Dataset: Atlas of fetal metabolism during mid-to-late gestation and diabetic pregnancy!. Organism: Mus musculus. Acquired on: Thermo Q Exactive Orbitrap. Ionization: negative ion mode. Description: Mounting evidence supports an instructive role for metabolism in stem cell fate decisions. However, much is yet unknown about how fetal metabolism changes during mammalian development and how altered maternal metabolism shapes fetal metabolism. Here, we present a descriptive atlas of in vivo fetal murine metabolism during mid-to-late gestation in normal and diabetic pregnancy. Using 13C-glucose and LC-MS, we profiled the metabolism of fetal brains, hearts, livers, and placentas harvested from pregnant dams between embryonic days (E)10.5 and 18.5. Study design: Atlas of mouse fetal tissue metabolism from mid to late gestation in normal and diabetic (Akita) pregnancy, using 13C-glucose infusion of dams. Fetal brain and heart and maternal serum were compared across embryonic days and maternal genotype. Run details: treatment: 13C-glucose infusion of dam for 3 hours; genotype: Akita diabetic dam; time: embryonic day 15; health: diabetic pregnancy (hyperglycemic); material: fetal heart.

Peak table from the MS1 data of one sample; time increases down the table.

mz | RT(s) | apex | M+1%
258.977 | 576 | 4.3e4 | -
663.024 | 576 | 4.3e4 | -
782.982 | 576 | 3.9e4 | -
328.937 | 576 | 3.7e4 | -
374.076 | 576 | 3.7e4 | -
426.913 | 576 | 2.2e4 | -
304.982 | 576 | 2.1e4 | -
280.981 | 576 | 2.1e4 | -
364.958 | 576 | 1.7e4 | -
571.067 | 579 | 2.1e5 | 14
568.057 | 579 | 2.0e5 | 35
282.020 | 579 | 1.2e5 | 28
289.115 | 579 | 1.1e5 | -
415.036 | 579 | 6.7e4 | -
685.006 | 579 | 6.4e4 | -
587.029 | 579 | 5.9e4 | -
326.973 | 579 | 4.7e4 | -
346.947 | 579 | 4.6e4 | -
228.996 | 579 | 3.7e4 | -
486.032 | 579 | 3.6e4 | -
772.218 | 579 | 3.4e4 | -
184.001 | 579 | 3.3e4 | -
250.963 | 579 | 3.1e4 | -
365.990 | 579 | 2.9e4 | -
226.002 | 579 | 2.9e4 | -
182.012 | 579 | 2.8e4 | -
443.026 | 579 | 2.8e4 | -
184.952 | 579 | 2.7e4 | -
426.064 | 579 | 2.5e4 | -
522.040 | 579 | 2.5e4 | -
182.946 | 579 | 2.4e4 | -
207.004 | 579 | 1.9e4 | -
379.018 | 579 | 1.7e4 | -
221.182 | 579 | 1.5e4 | -
293.969 | 583 | 2.0e5 | -
139.014 | 583 | 1.8e5 | -
183.004 | 583 | 1.5e5 | -
723.923 | 583 | 9.1e4 | -
181.013 | 583 | 7.8e4 | -
252.490 | 583 | 7.1e4 | -
371.946 | 583 | 6.5e4 | -
79.956 | 583 | 5.3e4 | -
701.941 | 583 | 5.2e4 | -
152.964 | 583 | 4.6e4 | -
739.889 | 583 | 4.4e4 | -
94.992 | 583 | 3.9e4 | -
264.473 | 583 | 3.7e4 | -
500.971 | 583 | 3.7e4 | -
505.948 | 583 | 3.5e4 | -
153.985 | 583 | 3.2e4 | -
353.936 | 583 | 3.0e4 | -
315.950 | 583 | 2.9e4 | -
607.105 | 583 | 2.8e4 | -
390.954 | 583 | 2.6e4 | -
821.896 | 583 | 2.5e4 | -
570.962 | 583 | 2.3e4 | -
135.033 | 583 | 1.8e4 | -
118.903 | 583 | 1.1e4 | -
625.946 | 586 | 2.1e5 | 11
536.068 | 586 | 1.4e5 | -
543.934 | 586 | 1.1e5 | -
641.912 | 586 | 6.6e4 | -
516.972 | 586 | 4.9e4 | -
176.019 | 586 | 4.8e4 | -
126.002 | 586 | 4.5e4 | -
645.922 | 586 | 4.0e4 | -
663.894 | 586 | 3.8e4 | -
647.926 | 586 | 3.7e4 | -
583.965 | 586 | 3.5e4 | -
195.961 | 586 | 3.5e4 | -
460.027 | 586 | 3.4e4 | -
135.011 | 586 | 3.4e4 | -
369.957 | 586 | 3.3e4 | -
565.958 | 586 | 3.2e4 | -
524.961 | 586 | 2.9e4 | -
135.044 | 586 | 2.9e4 | -
346.055 | 586 | 2.5e4 | -
217.973 | 586 | 2.3e4 | -
717.076 | 586 | 2.0e4 | -
310.988 | 586 | 2.0e4 | -
545.967 | 586 | 1.7e4 | -
561.945 | 586 | 1.7e4 | -
196.990 | 586 | 1.6e4 | -
312.463 | 586 | 1.6e4 | -
126.498 | 586 | 1.4e4 | -
425.080 | 589 | 1.1e5 | -
317.099 | 589 | 6.7e4 | -
415.075 | 589 | 3.7e4 | -
565.917 | 589 | 2.8e4 | -
413.015 | 589 | 2.3e4 | -
135.023 | 589 | 2.0e4 | -
388.965 | 589 | 1.7e4 | -
358.887 | 589 | 1.6e4 | -
122.024 | 589 | 1.6e4 | -
456.021 | 592 | 1.4e5 | -
467.044 | 592 | 1.3e5 | -
454.976 | 592 | 1.2e5 | -
766.017 | 592 | 1.0e5 | 21
742.068 | 592 | 8.8e4 | 27
381.984 | 592 | 6.8e4 | -
360.009 | 592 | 6.2e4 | -
198.987 | 592 | 6.1e4 | -
175.035 | 592 | 5.7e4 | -
496.932 | 592 | 3.2e4 | -
178.902 | 592 | 2.8e4 | -
182.980 | 592 | 2.6e4 | -
549.938 | 592 | 2.5e4 | -
885.973 | 592 | 2.1e4 | -
378.981 | 596 | 1.9e5 | 14
416.966 | 596 | 1.5e5 | 14
313.034 | 596 | 1.1e5 | -
160.961 | 596 | 9.3e4 | -
476.958 | 596 | 8.3e4 | -
336.999 | 596 | 8.2e4 | -
363.019 | 596 | 8.0e4 | -
393.007 | 596 | 7.9e4 | -
281.004 | 596 | 6.9e4 | -
445.015 | 596 | 5.9e4 | -
525.071 | 596 | 5.7e4 | -
201.135 | 596 | 5.6e4 | -
470.109 | 596 | 4.4e4 | -
501.088 | 596 | 4.4e4 | -
541.034 | 596 | 4.2e4 | -
788.000 | 596 | 3.9e4 | -
236.948 | 596 | 3.3e4 | -
498.940 | 596 | 3.0e4 | -
138.979 | 596 | 2.3e4 | -
568.086 | 596 | 2.2e4 | -
809.978 | 596 | 2.1e4 | -
260.125 | 596 | 1.6e4 | -
215.056 | 596 | 1.4e4 | -
563.112 | 599 | 1.0e5 | -
182.934 | 599 | 7.0e4 | -
339.036 | 599 | 6.2e4 | -
262.963 | 599 | 5.4e4 | -
220.983 | 599 | 5.4e4 | -
500.082 | 599 | 4.4e4 | -
400.963 | 599 | 3.1e4 | -
225.015 | 599 | 3.0e4 | -
212.954 | 599 | 2.9e4 | -
155.009 | 599 | 2.0e4 | -
394.955 | 599 | 1.5e4 | -
285.073 | 603 | 1.2e5 | -
349.054 | 603 | 7.2e4 | -
187.995 | 603 | 6.4e4 | -
489.076 | 603 | 5.8e4 | -
282.962 | 603 | 5.2e4 | -
183.029 | 603 | 4.2e4 | -
154.974 | 603 | 3.8e4 | -
235.045 | 603 | 3.4e4 | -
151.037 | 603 | 3.3e4 | -
325.065 | 603 | 3.0e4 | -
274.141 | 603 | 2.9e4 | -
461.027 | 603 | 2.9e4 | -
226.941 | 603 | 2.5e4 | -
294.029 | 603 | 2.0e4 | -
184.060 | 603 | 1.6e4 | -
208.024 | 603 | 1.4e4 | -
340.940 | 603 | 1.3e4 | -
137.023 | 603 | 1.1e4 | -
118.997 | 606 | 9.9e4 | -
182.955 | 606 | 7.8e4 | -
238.910 | 606 | 5.6e4 | -
402.010 | 606 | 4.6e4 | -
149.008 | 606 | 4.2e4 | -
330.023 | 606 | 3.4e4 | -
136.014 | 606 | 3.0e4 | -
361.018 | 606 | 2.6e4 | -
137.997 | 606 | 2.4e4 | -
206.967 | 606 | 2.1e4 | -
167.943 | 606 | 1.6e4 | -
179.009 | 606 | 1.3e4 | -
316.888 | 606 | 1.2e4 | -
118.950 | 610 | 1.5e5 | -
387.044 | 610 | 1.2e5 | -
252.924 | 610 | 9.9e4 | -
136.961 | 610 | 9.6e4 | -
152.926 | 610 | 9.4e4 | -
211.996 | 610 | 8.5e4 | -
192.919 | 610 | 6.9e4 | -
182.009 | 610 | 5.8e4 | -
286.013 | 610 | 4.9e4 | -
180.951 | 610 | 4.2e4 | -
263.042 | 610 | 3.8e4 | -
234.913 | 610 | 3.5e4 | -
260.892 | 610 | 3.3e4 | -
254.875 | 610 | 3.0e4 | -
174.917 | 610 | 2.6e4 | -
330.901 | 610 | 2.4e4 | -
222.999 | 610 | 2.3e4 | -
312.891 | 610 | 2.1e4 | -
134.924 | 610 | 2.1e4 | -
307.995 | 610 | 1.9e4 | -
111.019 | 610 | 1.8e4 | -
294.905 | 610 | 1.8e4 | -
356.898 | 610 | 1.6e4 | -
294.868 | 610 | 1.5e4 | -
330.039 | 610 | 1.5e4 | -
278.920 | 610 | 1.5e4 | -
258.921 | 610 | 1.4e4 | -
